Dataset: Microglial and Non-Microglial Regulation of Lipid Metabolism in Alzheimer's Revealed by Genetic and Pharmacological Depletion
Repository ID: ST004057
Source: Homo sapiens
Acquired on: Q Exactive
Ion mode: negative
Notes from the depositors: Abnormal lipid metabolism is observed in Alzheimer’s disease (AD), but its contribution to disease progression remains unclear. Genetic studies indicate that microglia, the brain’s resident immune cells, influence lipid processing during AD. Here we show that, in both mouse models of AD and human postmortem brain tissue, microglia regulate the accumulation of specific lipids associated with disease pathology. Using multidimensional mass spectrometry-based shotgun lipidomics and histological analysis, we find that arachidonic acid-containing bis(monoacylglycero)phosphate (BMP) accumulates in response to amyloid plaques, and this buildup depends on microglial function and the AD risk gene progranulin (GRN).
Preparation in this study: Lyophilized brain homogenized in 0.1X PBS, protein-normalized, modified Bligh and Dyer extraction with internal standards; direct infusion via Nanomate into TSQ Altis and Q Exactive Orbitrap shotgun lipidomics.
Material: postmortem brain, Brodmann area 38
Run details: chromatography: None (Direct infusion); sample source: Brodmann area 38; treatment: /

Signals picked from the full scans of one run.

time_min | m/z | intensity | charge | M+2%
1.67 | 865.605 | 9.1e4 | - | -
1.67 | 921.842 | 7.6e4 | - | -
1.67 | 820.556 | 7.4e4 | - | -
1.67 | 779.536 | 3.3e4 | - | -
1.68 | 835.566 | 1.4e5 | - | -
1.68 | 851.519 | 1.3e5 | - | -
1.68 | 847.636 | 9.7e4 | - | -
1.68 | 702.509 | 9.0e4 | - | -
1.68 | 716.517 | 8.3e4 | - | -
1.68 | 817.528 | 8.0e4 | - | -
1.68 | 772.479 | 7.9e4 | - | -
1.68 | 736.387 | 7.8e4 | - | -
1.68 | 804.560 | 7.4e4 | - | -
1.70 | 860.934 | 9.4e4 | - | -
1.70 | 582.373 | 8.6e4 | - | -
1.70 | 835.784 | 4.2e4 | - | -
1.70 | 863.603 | 3.9e4 | - | -
1.71 | 563.499 | 5.9e4 | - | -
1.71 | 557.315 | 4.4e4 | - | -
1.72 | 616.860 | 8.7e4 | - | -
1.72 | 701.989 | 7.4e4 | - | -
1.72 | 760.534 | 7.0e4 | - | -
1.72 | 630.372 | 6.6e4 | - | -
1.72 | 830.585 | 6.2e4 | - | -
1.73 | 578.296 | 6.3e4 | - | -
1.74 | 795.566 | 1.4e5 | - | -
1.74 | 795.528 | 1.1e5 | - | -
1.74 | 862.601 | 1.1e5 | - | -
1.74 | 863.649 | 1.0e5 | - | -
1.74 | 834.456 | 1.0e5 | - | -
1.74 | 847.636 | 1.0e5 | - | -
1.74 | 845.602 | 9.2e4 | - | -
1.74 | 583.467 | 8.7e4 | - | -
1.74 | 631.467 | 8.6e4 | - | -
1.74 | 721.457 | 8.2e4 | - | -
1.74 | 752.546 | 7.5e4 | - | -
1.74 | 768.508 | 5.5e4 | - | -
1.75 | 844.635 | 1.3e5 | 1 | -
1.75 | 843.509 | 1.2e5 | - | -
1.75 | 828.569 | 1.0e5 | - | -
